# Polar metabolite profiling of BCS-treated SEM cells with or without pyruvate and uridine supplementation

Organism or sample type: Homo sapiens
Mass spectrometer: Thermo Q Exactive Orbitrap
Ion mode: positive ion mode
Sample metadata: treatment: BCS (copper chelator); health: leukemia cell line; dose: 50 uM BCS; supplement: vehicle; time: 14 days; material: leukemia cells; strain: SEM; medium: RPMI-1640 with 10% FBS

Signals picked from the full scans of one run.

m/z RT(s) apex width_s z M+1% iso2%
693.554 113 3.4e5 10 - - -
505.410 113 3.4e5 6 - - -
664.524 113 2.7e5 10 - - -
81.170 113 2.6e5 7 - - -
85.841 113 2.6e5 7 - - -
303.230 113 2.5e5 10 - - -
90.289 113 2.5e5 12 - - -
678.498 114 6.2e5 9 - - -
463.363 114 5.3e5 9 - - -
502.040 114 5.2e5 12 - - -
477.082 114 4.9e5 10 - - -
397.176 114 4.5e5 7 - - -
841.637 114 3.7e5 19 - - -
817.643 114 3.3e5 21 - - -
86.950 114 3.1e5 10 - - -
267.195 114 2.6e5 10 - - -
305.267 114 2.5e5 7 - - -
890.651 114 2.4e5 19 - - -
83.062 114 2.1e5 9 - - -
87.846 114 1.6e5 9 - - -
306.124 116 5.3e5 7 - - -
368.262 116 5.2e5 7 - - -
477.378 116 4.9e5 12 - - -
319.225 116 4.5e5 6 - - -
294.226 116 4.5e5 9 - - -
352.319 116 4.1e5 13 - - -
275.112 116 3.8e5 9 - - -
291.252 116 3.6e5 7 - - -
82.951 116 3.6e5 9 - - -
648.624 116 3.1e5 30 - - -
826.623 116 2.9e5 9 - - -
84.731 116 2.8e5 12 - - -
812.665 116 2.7e5 15 - - -
414.225 116 2.5e5 9 - - -
285.205 116 2.1e5 9 - - -
748.607 117 5.9e5 21 1 37 -
106.013 117 5.5e5 7 - - -
87.734 117 5.4e5 7 - - -
776.602 117 5.1e5 15 - - -
265.179 117 4.7e5 10 - - -
729.584 117 4.5e5 9 - - -
331.001 117 3.9e5 12 - - -
387.191 117 3.6e5 6 - - -
802.622 117 3.5e5 19 - - -
310.221 117 3.5e5 10 - - -
354.247 117 3.2e5 7 - - -
308.278 117 2.7e5 7 - - -
305.246 117 2.7e5 10 - - -
115.075 117 2.5e5 22 - - -
253.179 117 2.5e5 6 - - -
843.654 117 2.0e5 9 - - -
279.179 118 6.1e5 7 - - -
501.113 118 5.9e5 10 - - -
162.076 118 5.8e5 7 - - -
78.285 118 5.3e5 6 - - -
530.287 118 4.9e5 10 - - -
402.189 118 4.8e5 10 - - -
260.164 118 4.1e5 7 - - -
225.196 118 3.3e5 9 - - -
233.174 118 3.2e5 7 - - -
359.147 118 3.0e5 10 - - -
785.642 118 3.0e5 15 - - -
296.205 118 2.9e5 7 - - -
181.122 118 2.8e5 12 - - -
476.089 118 2.8e5 15 - - -
237.184 118 2.6e5 9 - - -
292.109 118 2.3e5 6 - - -
101.059 120 6.1e5 10 - - -
811.661 120 6.0e5 13 - - -
211.169 120 5.8e5 10 - - -
158.154 120 5.7e5 97 - - -
117.091 120 5.6e5 9 - - -
278.093 120 4.6e5 7 - - -
721.586 120 4.4e5 18 - - -
269.138 120 4.2e5 6 - - -
290.170 120 3.4e5 6 - - -
460.202 120 3.2e5 10 - - -
284.184 120 3.2e5 7 - - -
255.158 120 3.1e5 6 - - -
256.154 120 2.7e5 13 - - -
269.210 120 2.5e5 12 - - -
197.153 120 2.4e5 10 - - -
286.248 120 2.3e5 6 - - -
209.153 121 5.5e5 9 - - -
326.252 121 4.6e5 10 - - -
167.106 121 4.5e5 13 - - -
972.725 121 4.1e5 13 1 53 -
330.335 121 3.3e5 12 - - -
370.278 121 3.1e5 6 - - -
482.322 121 2.8e5 9 - - -
185.117 121 2.7e5 7 - - -
249.169 121 2.2e5 7 - - -
508.374 121 2.2e5 6 - - -
161.164 121 2.0e5 99 - - -
502.292 121 1.8e5 7 - - -
193.158 123 4.9e5 19 - - -
175.148 123 3.6e5 9 - - -
487.098 123 3.1e5 12 - - -
221.138 123 2.7e5 7 - - -
173.080 123 2.6e5 18 - - -
315.226 123 2.4e5 10 - - -
312.114 123 2.3e5 21 - - -
234.133 123 2.2e5 13 - - -
225.148 123 2.1e5 12 - - -
211.132 123 1.9e5 13 - - -
243.158 123 1.9e5 6 - - -
114.037 124 5.4e5 6 - - -
207.159 124 5.3e5 7 - - -
123.080 124 4.2e5 18 - - -
241.169 124 3.2e5 10 - - -
113.059 124 3.1e5 10 - - -
312.237 124 2.7e5 7 - - -
236.149 124 2.2e5 13 - - -
153.091 124 1.9e5 27 - - -
139.075 124 1.6e5 7 - - -
91.054 126 4.0e5 10 - - -
200.164 126 2.9e5 7 - - -
397.304 126 2.5e5 6 - - -
233.078 126 2.4e5 6 - - -
288.216 126 2.1e5 10 - - -
210.148 126 1.9e5 15 - - -
281.138 126 1.4e5 6 - - -
164.107 126 1.2e5 10 - - -
371.313 126 1.2e5 113 - - -
177.127 126 1.1e5 16 - - -
240.195 127 4.8e5 7 - - -
258.206 127 4.4e5 9 - - -
220.133 127 4.1e5 9 - - -
281.195 127 3.9e5 7 - - -
564.355 127 3.8e5 6 - - -
252.059 127 2.8e5 9 - - -
117.054 127 2.6e5 6 - - -
169.085 127 2.2e5 12 - - -
324.163 127 2.2e5 6 - - -
510.354 127 1.6e5 9 - - -
150.127 127 1.6e5 99 - - -
775.632 127 1.3e5 12 - - -
310.110 127 1.3e5 19 - - -
286.200 127 1.2e5 13 - - -
178.159 127 1.1e5 9 - - -
520.331 129 5.8e5 7 - - -
191.127 129 2.9e5 10 - - -
230.117 129 2.6e5 7 - - -
274.201 129 2.4e5 10 - - -
513.113 129 2.0e5 6 - - -
974.739 129 1.9e5 27 - - -
702.534 129 1.9e5 18 - - -
186.148 129 1.7e5 16 - - -
230.138 129 1.7e5 16 - - -
223.180 129 1.7e5 7 - - -
214.143 129 1.6e5 7 - - -
240.143 129 1.6e5 18 - - -
341.996 129 1.4e5 6 - - -
270.169 129 1.3e5 7 - - -
125.096 129 1.1e5 22 - - -
274.273 130 4.0e5 12 - - -
183.101 130 3.2e5 12 - - -
155.106 130 2.5e5 24 - - -
413.020 130 2.4e5 7 - - -
199.169 130 2.2e5 15 - - -
300.288 130 1.9e5 9 - - -
532.438 130 1.8e5 108 - - -
120.080 130 1.8e5 6 - - -
149.117 130 1.5e5 30 - - -
168.138 130 1.4e5 21 - - -
263.112 130 1.3e5 6 - - -
494.323 130 1.3e5 7 - - -
147.091 130 1.1e5 63 - - -
128.107 130 8.5e4 6 - - -
269.099 132 4.8e5 108 - - -
245.174 132 4.6e5 7 - - -
294.154 132 4.2e5 7 - - -
124.112 132 3.3e5 7 - - -
138.127 132 3.3e5 7 - - -
277.127 132 3.2e5 7 - - -
87.091 132 2.7e5 27 - - -
395.993 132 2.3e5 7 - - -
227.177 132 2.3e5 6 - - -
346.155 132 2.3e5 9 - - -
202.180 132 2.3e5 12 - - -
191.143 132 2.2e5 16 - - -
345.284 132 1.9e5 7 - - -
285.093 132 1.8e5 19 - - -
146.117 132 1.4e5 7 - - -
123.116 132 1.3e5 15 - - -
184.112 132 1.1e5 7 - - -
238.044 133 2.8e5 7 - - -
173.132 133 2.5e5 7 - - -
247.087 133 2.5e5 9 - - -
414.298 133 1.5e5 7 - - -
269.185 133 1.1e5 6 - - -
207.123 133 1.1e5 15 - - -
343.293 135 5.4e5 9 - - -
223.153 135 4.1e5 7 - - -
164.074 135 3.9e5 6 - - -
517.120 135 3.0e5 9 - - -
432.308 135 2.7e5 7 - - -
253.104 135 2.7e5 99 - - -
450.320 135 2.2e5 7 - - -
267.180 135 2.0e5 7 - - -
